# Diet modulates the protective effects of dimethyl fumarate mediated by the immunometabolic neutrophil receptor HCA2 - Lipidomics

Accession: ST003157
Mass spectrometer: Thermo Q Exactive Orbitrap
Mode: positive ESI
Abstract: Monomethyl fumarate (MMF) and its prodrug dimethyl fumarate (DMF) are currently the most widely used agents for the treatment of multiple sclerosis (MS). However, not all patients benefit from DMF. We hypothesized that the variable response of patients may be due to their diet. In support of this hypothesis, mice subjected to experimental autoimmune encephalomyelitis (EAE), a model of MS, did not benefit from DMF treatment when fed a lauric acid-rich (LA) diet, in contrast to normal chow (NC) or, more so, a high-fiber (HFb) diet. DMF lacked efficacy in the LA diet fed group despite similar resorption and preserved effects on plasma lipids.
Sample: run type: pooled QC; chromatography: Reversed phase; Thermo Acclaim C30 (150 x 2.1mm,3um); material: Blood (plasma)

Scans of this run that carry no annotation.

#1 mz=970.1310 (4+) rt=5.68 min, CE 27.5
• [309.280, 9999]
• [310.284, 1835]
• [283.178, 793]
• [2994.987, 782]
• [2727.365, 776]
• [327.203, 706]
• [3141.753, 692]
• [1589.328, 662]
• [3061.283, 646]
• [508.249, 631]

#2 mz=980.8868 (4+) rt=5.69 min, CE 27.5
• [309.280, 9999]
• [310.282, 1711]
• [283.175, 763]
• [2592.396, 754]
• [1542.368, 659]
• [1094.385, 581]
• [327.200, 566]
• [1018.033, 564]
• [311.292, 544]
• [313.164, 492]

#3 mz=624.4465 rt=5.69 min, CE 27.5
• [91.951, 9999]
• [165.092, 5029]
• [619.589, 3510]
• [538.192, 3017]
• [345.943, 2846]
• [71.987, 2646]
• [99.103, 2187]

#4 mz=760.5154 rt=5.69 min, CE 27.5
• [148.004, 9999]
• [502.262, 1568]
• [184.074, 985]
• [91.952, 966]
• [520.271, 685]
• [89.060, 597]
• [395.259, 440]
• [309.279, 377]
• [484.254, 319]
• [133.087, 315]

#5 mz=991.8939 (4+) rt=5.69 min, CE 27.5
• [309.280, 9999]
• [310.283, 2202]
• [1717.515, 872]
• [1995.535, 871]
• [1203.523, 792]
• [758.975, 757]
• [1023.844, 735]
• [1047.105, 731]
• [283.177, 721]
• [1693.414, 705]

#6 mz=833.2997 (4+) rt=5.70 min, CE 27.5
• [309.280, 9999]
• [310.284, 1633]
• [2485.310, 633]
• [2592.507, 622]
• [1181.451, 558]
• [1877.684, 558]
• [612.272, 480]
• [307.261, 438]
• [283.265, 437]
• [240.972, 423]

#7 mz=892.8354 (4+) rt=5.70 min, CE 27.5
• [309.280, 9999]
• [310.283, 1131]
• [283.265, 1012]
• [2342.578, 993]
• [3279.422, 965]
• [508.126, 840]
• [327.201, 773]
• [1722.948, 750]
• [491.214, 647]
• [371.516, 636]

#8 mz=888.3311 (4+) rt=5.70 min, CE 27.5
• [309.279, 9999]
• [310.284, 1526]
• [2509.614, 1064]
• [1449.927, 988]
• [2607.630, 895]
• [484.709, 850]
• [653.258, 770]
• [652.465, 766]
• [508.169, 710]

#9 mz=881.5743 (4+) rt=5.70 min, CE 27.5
• [309.280, 9999]
• [310.283, 1703]
• [974.132, 1629]
• [508.276, 1615]
• [243.024, 951]
• [248.758, 890]

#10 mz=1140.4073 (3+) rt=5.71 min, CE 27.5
• [309.281, 9999]
• [3029.574, 3484]
• [892.096, 3344]
• [2131.895, 3139]
• [476.189, 2986]
• [683.194, 2812]
• [508.763, 2739]
• [493.124, 2486]
• [369.959, 2252]
• [337.996, 2214]

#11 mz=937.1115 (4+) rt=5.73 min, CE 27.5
• [309.279, 9999]
• [310.280, 2026]
• [783.504, 989]
• [1776.230, 712]
• [455.387, 673]
• [1436.151, 627]
• [801.962, 553]
• [415.258, 541]
• [1298.449, 536]
• [283.177, 485]

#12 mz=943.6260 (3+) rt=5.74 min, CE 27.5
• [309.279, 9999]
• [310.283, 1950]
• [307.265, 1493]
• [862.727, 575]
• [688.343, 549]
• [826.080, 517]
• [952.122, 507]
• [239.149, 496]
• [447.774, 485]
• [221.138, 412]

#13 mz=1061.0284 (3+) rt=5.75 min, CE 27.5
• [309.279, 9999]
• [310.284, 1539]
• [2463.066, 1504]
• [782.502, 1466]
• [887.855, 1321]
• [1209.876, 1170]
• [720.538, 1008]
• [353.171, 973]

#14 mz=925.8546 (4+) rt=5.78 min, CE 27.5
• [309.279, 9999]
• [337.274, 2754]
• [310.283, 1116]
• [3188.794, 778]
• [2165.718, 649]
• [399.948, 628]
• [782.498, 615]
• [687.419, 568]
• [771.775, 563]
• [283.175, 482]

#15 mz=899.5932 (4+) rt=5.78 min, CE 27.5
• [309.280, 9999]
• [310.283, 1861]
• [327.204, 852]
• [783.501, 754]
• [1177.061, 731]
• [283.177, 664]
• [650.349, 648]
• [1454.389, 586]
• [897.721, 571]
• [307.266, 558]

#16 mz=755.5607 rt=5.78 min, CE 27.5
• [89.060, 9999]
• [91.950, 9477]
• [309.280, 7636]
• [133.087, 6176]
• [708.961, 3459]
• [239.911, 3174]
• [203.873, 3108]
• [426.124, 3078]
• [222.215, 2734]
• [52.965, 2452]

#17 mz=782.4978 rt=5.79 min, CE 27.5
• [782.500, 9999]
• [184.074, 1813]
• [309.281, 563]
• [89.060, 515]
• [133.086, 500]
• [86.945, 470]
• [91.950, 301]
• [461.962, 154]
• [105.109, 149]
• [146.053, 124]

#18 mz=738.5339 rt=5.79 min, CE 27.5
• [91.952, 9999]
• [89.060, 5805]
• [133.087, 5497]
• [487.429, 3891]
• [153.005, 2827]
• [309.279, 2754]
• [238.119, 2502]
• [153.069, 2464]
• [253.841, 2436]
• [55.914, 2353]

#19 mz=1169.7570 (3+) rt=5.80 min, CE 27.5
• [309.281, 9999]
• [703.127, 2370]
• [782.499, 2319]
• [439.743, 2020]
• [752.498, 1941]
• [505.472, 1936]
• [529.571, 1748]
• [276.795, 1337]

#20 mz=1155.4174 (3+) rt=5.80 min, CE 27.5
• [309.280, 9999]
• [310.283, 3064]
• [3083.420, 2607]
• [1802.823, 2383]
• [350.582, 2342]
• [1873.535, 2329]
• [1301.245, 2292]
• [614.223, 2116]
• [510.173, 2091]
• [684.878, 1915]

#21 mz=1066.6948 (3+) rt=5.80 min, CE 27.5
• [309.280, 9999]
• [1233.627, 5976]
• [1648.384, 5400]
• [764.177, 5312]
• [788.429, 4777]
• [357.344, 3730]
• [233.300, 3000]

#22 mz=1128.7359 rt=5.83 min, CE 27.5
• [609.272, 9999]
• [721.391, 4414]
• [665.332, 4096]
• [91.949, 3313]
• [461.217, 2893]
• [91.955, 2820]
• [219.174, 1783]
• [777.461, 1592]
• [355.249, 1484]
• [786.380, 1484]

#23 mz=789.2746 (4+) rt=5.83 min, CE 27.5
• [309.280, 9999]
• [310.283, 1672]
• [2664.047, 890]
• [283.261, 647]
• [685.340, 558]
• [243.532, 429]
• [228.739, 412]

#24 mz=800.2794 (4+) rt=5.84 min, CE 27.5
• [309.280, 9999]
• [310.284, 1714]
• [1371.766, 626]
• [283.266, 589]
• [678.891, 569]
• [1074.437, 541]
• [864.797, 538]
• [687.404, 502]

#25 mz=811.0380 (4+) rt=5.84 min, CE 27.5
• [309.279, 9999]
• [310.282, 1505]
• [2659.905, 462]
• [689.691, 399]
• [681.327, 389]
• [437.147, 343]
• [637.181, 338]

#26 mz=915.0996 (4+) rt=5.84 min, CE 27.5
• [309.280, 9999]
• [310.284, 2116]
• [2052.303, 619]
• [636.081, 544]
• [307.265, 482]
• [1056.526, 473]
• [327.203, 461]
• [283.177, 424]

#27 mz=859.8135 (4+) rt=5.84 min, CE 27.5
• [309.279, 9999]
• [310.284, 2480]
• [509.444, 1409]
• [3425.854, 1308]
• [1859.152, 1227]
• [283.266, 1047]
• [752.539, 1006]
• [657.951, 906]
• [317.890, 853]
• [552.079, 848]

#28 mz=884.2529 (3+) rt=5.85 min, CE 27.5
• [309.279, 9999]
• [2390.319, 1548]
• [310.286, 1461]
• [460.665, 1201]
• [755.756, 1140]
• [290.118, 940]

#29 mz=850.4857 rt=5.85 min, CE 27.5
• [782.500, 9999]
• [91.951, 3879]
• [89.060, 3674]
• [309.280, 2763]
• [133.087, 1632]
• [155.070, 914]
• [338.752, 785]
• [674.490, 778]
• [121.012, 703]
• [108.024, 663]

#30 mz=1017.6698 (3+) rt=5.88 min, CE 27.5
• [309.280, 9999]
• [310.284, 1769]
• [2377.443, 1219]
• [2501.558, 1101]
• [1057.476, 1054]
• [1128.165, 991]
• [1709.737, 954]
• [773.672, 931]
• [365.987, 761]
• [283.177, 729]

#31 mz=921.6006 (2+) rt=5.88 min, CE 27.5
• [309.280, 9999]
• [133.086, 3220]
• [946.039, 1617]
• [310.283, 1477]
• [928.797, 1477]
• [812.115, 1268]
• [304.560, 1229]
• [283.176, 1193]
• [238.362, 1066]
• [236.069, 1015]

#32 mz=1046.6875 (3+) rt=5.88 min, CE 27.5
• [309.279, 9999]
• [310.282, 1606]
• [2334.336, 805]
• [2725.678, 765]
• [783.556, 632]
• [373.129, 493]

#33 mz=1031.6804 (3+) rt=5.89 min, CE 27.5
• [309.279, 9999]
• [310.284, 1291]
• [2210.905, 829]
• [1146.857, 734]
• [807.016, 627]
• [973.048, 626]
• [1023.174, 619]
• [318.473, 589]
• [423.922, 574]
• [282.582, 562]

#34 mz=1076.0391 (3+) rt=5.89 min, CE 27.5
• [309.280, 9999]
• [310.284, 1948]
• [2725.780, 1600]
• [1227.235, 1251]
• [741.446, 1205]
• [427.312, 1085]
• [299.820, 966]
• [279.407, 822]

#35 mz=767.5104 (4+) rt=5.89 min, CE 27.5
• [309.280, 9999]
• [310.283, 2174]
• [2416.581, 966]
• [783.375, 635]
• [222.051, 591]

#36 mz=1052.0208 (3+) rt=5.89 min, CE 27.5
• [309.280, 9999]
• [1767.222, 3549]
• [818.273, 2646]
• [504.576, 2505]
• [283.263, 2467]
• [487.305, 2456]
• [363.084, 2234]
• [317.555, 2130]
• [273.631, 2031]

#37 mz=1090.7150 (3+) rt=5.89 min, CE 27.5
• [309.280, 9999]
• [2865.711, 2464]
• [1315.101, 2320]
• [2401.963, 2046]
• [1859.682, 1977]
• [2379.244, 1909]
• [310.282, 1848]
• [1100.570, 1786]
• [642.550, 1764]
• [297.658, 1474]

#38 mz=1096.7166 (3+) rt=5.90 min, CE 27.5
• [309.279, 9999]
• [1431.778, 3520]
• [310.284, 3423]
• [1033.494, 3315]
• [589.439, 3020]
• [335.150, 2710]
• [308.725, 2602]
• [242.827, 1921]

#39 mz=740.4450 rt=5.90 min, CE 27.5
• [146.982, 9999]
• [309.279, 8876]
• [613.385, 7480]
• [89.060, 7148]
• [133.086, 5659]
• [489.394, 5463]
• [91.950, 4265]
• [166.867, 3530]
• [594.323, 3239]
• [470.546, 3005]

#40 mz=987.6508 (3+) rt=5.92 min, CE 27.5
• [309.280, 9999]
• [310.283, 1759]
• [1122.507, 687]
• [798.493, 649]
• [773.746, 604]
• [649.111, 529]
• [713.431, 518]
• [701.674, 503]
• [838.740, 494]
• [359.183, 472]

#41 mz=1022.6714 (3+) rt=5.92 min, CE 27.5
• [309.280, 9999]
• [283.264, 3776]
• [310.285, 3462]
• [568.704, 2578]
• [443.687, 2575]
• [454.484, 2424]
• [323.676, 2383]
• [374.167, 2129]
• [449.387, 2077]
• [245.707, 2073]

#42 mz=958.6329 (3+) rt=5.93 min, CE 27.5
• [309.280, 9999]
• [310.284, 1588]
• [307.265, 551]
• [327.203, 480]
• [1082.097, 385]
• [1334.552, 380]
• [322.774, 304]

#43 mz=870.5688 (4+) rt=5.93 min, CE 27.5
• [309.280, 9999]
• [310.284, 2240]
• [1938.760, 1289]
• [2756.334, 1213]
• [283.263, 1147]
• [3088.797, 1139]
• [856.819, 953]
• [614.306, 933]

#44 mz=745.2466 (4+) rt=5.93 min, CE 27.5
• [309.280, 9999]
• [310.283, 3276]
• [2113.545, 1993]
• [2127.118, 1810]
• [571.696, 1606]
• [788.938, 1540]
• [663.375, 1503]
• [377.467, 1428]
• [527.616, 1335]
• [429.081, 1333]

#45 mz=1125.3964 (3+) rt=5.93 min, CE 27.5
• [309.280, 9999]
• [2609.362, 3601]
• [788.618, 3493]
• [310.284, 3486]
• [1306.395, 3457]
• [742.549, 3257]
• [960.972, 3208]
• [249.680, 2444]

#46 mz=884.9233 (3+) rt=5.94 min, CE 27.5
• [309.279, 9999]
• [310.284, 2375]
• [1862.721, 1153]
• [1868.925, 958]
• [307.265, 938]
• [1013.971, 923]
• [1309.708, 849]
• [773.948, 843]
• [1407.323, 836]
• [674.426, 799]

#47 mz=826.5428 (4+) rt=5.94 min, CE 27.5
• [309.279, 9999]
• [283.264, 1993]
• [1674.275, 1626]
• [826.532, 1553]
• [713.436, 1455]
• [310.282, 1323]
• [266.057, 1081]
• [247.119, 1078]
• [271.907, 1070]

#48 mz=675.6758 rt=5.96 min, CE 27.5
• [184.074, 9999]
• [91.952, 2715]
• [185.077, 1908]
• [186.080, 997]
• [603.694, 865]
• [308.172, 862]
• [429.371, 748]
• [398.399, 734]
• [486.357, 696]
• [61.000, 652]

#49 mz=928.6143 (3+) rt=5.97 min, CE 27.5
• [309.279, 9999]
• [310.283, 1703]
• [307.265, 1504]
• [990.065, 989]
• [1764.648, 986]
• [1748.310, 959]
• [565.342, 802]
• [659.408, 751]
• [860.254, 710]
• [378.814, 666]

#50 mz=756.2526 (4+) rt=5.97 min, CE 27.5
• [309.279, 9999]
• [310.283, 1395]
• [2066.505, 1319]
• [1143.408, 1318]
• [2395.322, 1290]

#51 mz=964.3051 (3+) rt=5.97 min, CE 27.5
• [309.279, 9999]
• [283.264, 5849]
• [2858.512, 2461]
• [2775.493, 2110]
• [608.564, 1966]
• [1256.375, 1827]
• [310.282, 1824]
• [819.630, 1744]
• [1098.279, 1708]
• [224.402, 1178]

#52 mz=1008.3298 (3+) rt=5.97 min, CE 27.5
• [309.279, 9999]
• [283.264, 3359]
• [310.282, 1625]
• [1355.276, 1594]
• [514.602, 1566]
• [447.630, 1232]
• [266.199, 1183]
• [268.500, 1106]
• [296.658, 1052]

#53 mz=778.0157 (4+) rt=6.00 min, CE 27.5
• [309.279, 9999]
• [310.283, 1627]
• [309.244, 1011]
• [1985.474, 1000]
• [2659.655, 868]
• [683.257, 732]
• [507.824, 715]
• [524.187, 689]
• [283.173, 680]
• [571.800, 577]

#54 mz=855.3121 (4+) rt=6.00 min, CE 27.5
• [309.279, 9999]
• [310.284, 2001]
• [579.107, 657]
• [1657.769, 608]
• [1580.002, 581]
• [665.032, 526]
• [327.201, 521]
• [405.424, 445]
• [243.123, 414]
• [258.710, 380]

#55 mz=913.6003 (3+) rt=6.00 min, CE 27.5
• [309.280, 9999]
• [307.265, 1512]
• [2659.300, 1213]
• [1442.646, 1170]
• [315.539, 878]
• [195.122, 796]
• [194.545, 629]

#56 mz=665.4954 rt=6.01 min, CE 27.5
• [665.498, 9999]
• [91.952, 1811]
• [409.259, 987]
• [470.116, 869]
• [655.787, 856]
• [411.071, 704]
• [92.892, 655]
• [73.944, 644]
• [77.974, 552]

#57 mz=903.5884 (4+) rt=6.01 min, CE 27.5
• [309.279, 9999]
• [310.285, 2251]
• [2933.117, 2090]
• [911.182, 1759]
• [489.648, 1389]
• [262.359, 1296]
• [649.078, 1273]
• [307.825, 1145]

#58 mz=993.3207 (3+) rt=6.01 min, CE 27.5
• [309.279, 9999]
• [283.264, 3796]
• [310.284, 2302]
• [341.704, 2058]
• [389.090, 1859]
• [361.879, 1721]
• [291.884, 1684]

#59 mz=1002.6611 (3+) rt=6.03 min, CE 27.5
• [309.279, 9999]
• [310.282, 2851]
• [309.314, 468]
• [2198.025, 430]
• [1287.507, 356]
• [1709.780, 351]
• [968.239, 341]
• [1320.601, 326]

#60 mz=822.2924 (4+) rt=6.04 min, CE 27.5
• [309.279, 9999]
• [310.283, 1606]
• [639.497, 680]
• [804.565, 678]
• [309.315, 591]
• [2006.556, 578]
• [2084.330, 478]
• [479.254, 392]
• [539.623, 381]
• [444.193, 369]

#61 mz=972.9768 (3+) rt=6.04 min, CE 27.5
• [309.279, 9999]
• [310.284, 1254]
• [309.315, 526]
• [1788.724, 431]
• [283.176, 414]
• [1587.468, 403]
• [1030.718, 402]
• [596.553, 396]
• [225.662, 336]
• [582.973, 332]

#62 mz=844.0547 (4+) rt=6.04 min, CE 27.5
• [309.280, 9999]
• [310.282, 2467]
• [661.487, 2463]
• [785.479, 1780]
• [2476.126, 716]
• [1136.317, 584]
• [422.084, 568]
• [856.436, 563]
• [346.254, 460]

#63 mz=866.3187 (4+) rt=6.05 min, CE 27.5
• [309.279, 9999]
• [310.283, 1560]
• [507.918, 1437]
• [1897.457, 999]
• [1686.103, 986]
• [2023.428, 972]
• [948.712, 963]
• [1764.823, 878]
• [1054.084, 837]
• [718.065, 784]

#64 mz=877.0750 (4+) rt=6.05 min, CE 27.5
• [309.279, 9999]
• [310.283, 2284]
• [2669.437, 1317]
• [514.249, 1082]
• [347.978, 1034]
• [486.115, 1024]
• [244.630, 906]
• [335.669, 891]
• [248.991, 862]
• [265.502, 862]

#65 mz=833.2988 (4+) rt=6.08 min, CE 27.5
• [309.280, 9999]
• [310.283, 1562]
• [1628.372, 826]
• [1726.420, 778]
• [2932.902, 771]
• [906.514, 731]
• [804.172, 678]
• [940.438, 634]
• [269.402, 523]
• [318.094, 517]

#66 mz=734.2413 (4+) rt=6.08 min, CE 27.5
• [309.280, 9999]
• [2178.938, 3938]
• [1794.164, 2727]
• [680.466, 2282]
• [985.527, 2278]
• [488.080, 2245]
• [589.083, 2214]
• [371.395, 2198]
• [347.608, 1921]
• [373.427, 1919]

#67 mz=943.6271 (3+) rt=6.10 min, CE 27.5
• [309.279, 9999]
• [310.283, 1991]
• [1020.769, 419]
• [2311.729, 416]
• [1309.934, 388]
• [1362.793, 385]
• [723.154, 381]
• [718.743, 363]
• [527.502, 344]
• [845.188, 334]

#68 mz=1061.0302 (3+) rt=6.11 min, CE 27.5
• [309.280, 9999]
• [310.281, 1614]
• [2187.987, 1154]
• [776.986, 1027]
• [986.377, 1015]
• [515.735, 940]
• [363.563, 852]
• [294.969, 771]

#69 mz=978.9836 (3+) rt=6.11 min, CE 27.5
• [309.280, 9999]
• [283.263, 8163]
• [310.284, 4194]
• [1120.036, 1991]
• [608.173, 1983]
• [571.672, 1871]
• [260.824, 1689]
• [350.189, 1645]
• [212.817, 1483]
• [237.062, 1457]

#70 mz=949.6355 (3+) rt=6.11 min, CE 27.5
• [309.280, 9999]
• [283.265, 5429]
• [310.283, 1615]
• [313.078, 1456]
• [502.572, 1439]
• [625.013, 1432]
• [372.895, 1304]
• [237.465, 1003]
• [223.186, 997]

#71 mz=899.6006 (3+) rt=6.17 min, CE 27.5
• [309.279, 9999]
• [310.283, 2319]
• [307.264, 733]
• [839.114, 698]
• [963.018, 674]
• [458.745, 565]
• [646.572, 561]
• [390.185, 488]
• [235.454, 441]
• [203.731, 358]

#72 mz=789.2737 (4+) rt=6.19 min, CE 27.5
• [309.280, 9999]
• [310.283, 1680]
• [2904.358, 1131]
• [1120.475, 887]
• [2028.448, 881]
• [704.889, 877]
• [414.574, 749]
• [265.251, 691]
• [332.516, 684]
• [440.940, 683]

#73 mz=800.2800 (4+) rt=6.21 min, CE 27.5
• [309.279, 9999]
• [310.283, 1348]
• [2881.139, 702]
• [1771.781, 569]
• [616.502, 495]
• [507.697, 442]
• [409.999, 429]
• [253.474, 396]
• [306.381, 372]

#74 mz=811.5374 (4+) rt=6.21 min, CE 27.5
• [309.279, 9999]
• [310.284, 1944]
• [1926.592, 754]
• [1330.878, 731]
• [2589.373, 707]
• [1659.214, 705]
• [1933.145, 616]
• [849.895, 561]
• [991.538, 531]
• [587.123, 520]

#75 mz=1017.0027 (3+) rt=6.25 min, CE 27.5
• [309.279, 9999]
• [310.283, 1618]
• [2423.473, 592]
• [1289.350, 479]
• [1111.797, 471]
• [707.932, 441]
• [487.779, 413]
• [327.792, 376]
• [239.149, 314]
• [230.167, 310]

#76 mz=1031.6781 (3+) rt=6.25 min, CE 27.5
• [309.280, 9999]
• [310.283, 1212]
• [2895.168, 617]
• [2713.838, 482]
• [419.230, 457]
• [711.384, 424]
• [292.560, 402]
• [290.060, 382]
• [286.065, 371]

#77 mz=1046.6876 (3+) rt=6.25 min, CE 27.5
• [309.279, 9999]
• [310.284, 1993]
• [2108.730, 917]
• [1359.518, 823]
• [1730.781, 804]
• [1802.972, 779]
• [882.806, 716]
• [1041.929, 715]
• [475.975, 683]
• [491.065, 664]

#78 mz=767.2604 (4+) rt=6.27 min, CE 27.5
• [309.280, 9999]
• [310.283, 1413]
• [1263.571, 1120]
• [1854.882, 1118]
• [1756.016, 1104]
• [1447.930, 1068]
• [900.064, 1048]
• [1612.174, 945]
• [362.279, 718]
• [420.498, 689]

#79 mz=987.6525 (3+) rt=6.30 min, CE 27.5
• [309.280, 9999]
• [310.283, 1726]
• [327.202, 412]
• [335.296, 333]
• [766.529, 332]
• [2690.760, 327]
• [2487.633, 306]

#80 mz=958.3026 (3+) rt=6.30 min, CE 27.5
• [309.280, 9999]
• [310.283, 1643]

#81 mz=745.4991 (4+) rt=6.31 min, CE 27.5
• [309.280, 9999]
• [310.283, 3054]
• [1903.964, 1921]
• [1119.495, 1900]
• [1686.173, 1860]
• [1784.726, 1842]
• [1170.420, 1697]
• [572.322, 1549]
• [312.226, 1378]
• [464.117, 1360]

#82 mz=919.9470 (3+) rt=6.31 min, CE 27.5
• [309.281, 9999]
• [283.265, 6469]
• [1490.620, 1894]
• [992.123, 1810]
• [1537.612, 1791]
• [625.477, 1720]
• [1104.489, 1605]
• [440.276, 1598]
• [497.169, 1533]
• [402.757, 1318]

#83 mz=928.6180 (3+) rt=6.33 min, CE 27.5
• [309.279, 9999]
• [310.283, 1787]
• [509.409, 341]
• [1615.865, 311]

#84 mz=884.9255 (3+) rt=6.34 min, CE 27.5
• [309.279, 9999]
• [310.283, 1330]
• [984.772, 742]
• [556.485, 717]
• [834.734, 707]
• [709.526, 624]
• [640.257, 614]
• [581.044, 594]
• [372.036, 569]
• [213.111, 535]

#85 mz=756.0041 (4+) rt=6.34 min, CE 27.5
• [309.280, 9999]
• [2804.831, 1959]
• [2346.190, 1883]
• [509.536, 1820]
• [1878.594, 1722]
• [509.603, 1632]
• [1173.773, 1579]
• [310.283, 1567]
• [445.421, 1169]

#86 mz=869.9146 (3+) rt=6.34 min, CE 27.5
• [309.280, 9999]
• [881.639, 1473]
• [680.007, 1433]
• [574.192, 1396]
• [650.570, 1359]
• [412.728, 1182]
• [298.805, 1171]
• [184.074, 1053]
• [195.123, 1031]
• [230.019, 971]

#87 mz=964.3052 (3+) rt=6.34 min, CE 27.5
• [309.278, 9999]
• [283.264, 8988]
• [486.808, 2702]
• [280.824, 2125]
• [502.765, 1885]
• [310.288, 1853]
• [202.794, 1681]
• [219.565, 1545]

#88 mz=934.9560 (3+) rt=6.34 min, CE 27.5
• [309.279, 9999]
• [283.265, 4946]
• [310.282, 2033]
• [1676.715, 1988]
• [930.305, 1743]
• [2019.471, 1733]
• [1057.597, 1517]
• [460.487, 1291]

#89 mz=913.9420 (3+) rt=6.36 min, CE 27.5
• [309.279, 9999]
• [310.283, 1572]
• [2636.238, 467]
• [1517.790, 376]
• [560.405, 339]
• [672.831, 311]
• [513.979, 307]

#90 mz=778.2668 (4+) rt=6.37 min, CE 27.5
• [309.280, 9999]
• [310.283, 1927]
• [1372.195, 1382]
• [1298.084, 1250]
• [792.797, 1209]
• [376.284, 1001]
• [257.624, 972]
• [385.841, 962]
• [233.515, 871]
• [227.574, 818]

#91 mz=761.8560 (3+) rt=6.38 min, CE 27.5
• [309.279, 9999]
• [184.074, 4367]
• [307.265, 2898]
• [462.426, 1589]
• [504.064, 1472]
• [177.112, 1263]
• [276.294, 1250]
• [187.476, 1206]
• [261.495, 1197]

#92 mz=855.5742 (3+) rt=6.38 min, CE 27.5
• [309.280, 9999]
• [184.074, 2422]
• [1501.096, 1854]
• [1268.115, 1802]
• [310.283, 1678]
• [1495.655, 1669]
• [355.105, 1245]
• [336.833, 1200]
• [279.515, 1103]
• [225.949, 1034]

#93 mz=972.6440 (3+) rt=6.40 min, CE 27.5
• [309.280, 9999]
• [310.284, 1703]

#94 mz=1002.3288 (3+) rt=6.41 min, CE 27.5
• [309.280, 9999]
• [310.283, 1379]
• [2679.309, 512]
• [2904.053, 506]
• [2678.351, 461]
• [1542.786, 459]
• [371.229, 445]
• [415.253, 425]
• [1448.259, 391]
• [516.038, 325]

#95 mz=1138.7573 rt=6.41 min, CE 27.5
• [563.232, 9999]
• [675.346, 5004]
• [731.415, 4668]
• [91.954, 3435]
• [91.949, 3127]
• [619.293, 3127]
• [415.405, 2063]
• [128.883, 1952]
• [374.661, 1792]
• [282.251, 1774]

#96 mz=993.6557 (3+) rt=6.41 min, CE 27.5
• [309.280, 9999]
• [563.641, 2549]
• [335.148, 2168]
• [283.266, 2163]
• [248.305, 1682]

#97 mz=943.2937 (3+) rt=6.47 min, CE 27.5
• [309.280, 9999]
• [310.283, 1656]
• [875.466, 688]
• [2608.771, 332]
• [2486.107, 329]
• [1111.249, 326]
• [587.646, 315]
• [1165.767, 301]

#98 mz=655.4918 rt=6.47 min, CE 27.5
• [655.495, 9999]
• [91.954, 3117]
• [91.948, 2658]
• [491.758, 1977]
• [618.324, 1450]
• [135.991, 1373]
• [172.898, 1222]
• [64.936, 1074]

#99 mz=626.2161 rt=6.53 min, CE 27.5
• [91.951, 9999]
• [201.149, 3518]
• [190.989, 3425]
• [404.772, 3076]
• [286.128, 3008]
• [348.385, 2971]
• [90.071, 2807]
• [53.037, 2413]

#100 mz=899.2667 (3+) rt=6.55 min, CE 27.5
• [309.280, 9999]
• [310.283, 1626]
• [2106.246, 582]
• [1145.910, 539]
• [1637.067, 523]
• [1986.886, 510]
• [1952.559, 485]
• [1987.542, 485]
• [549.831, 430]
• [364.152, 409]
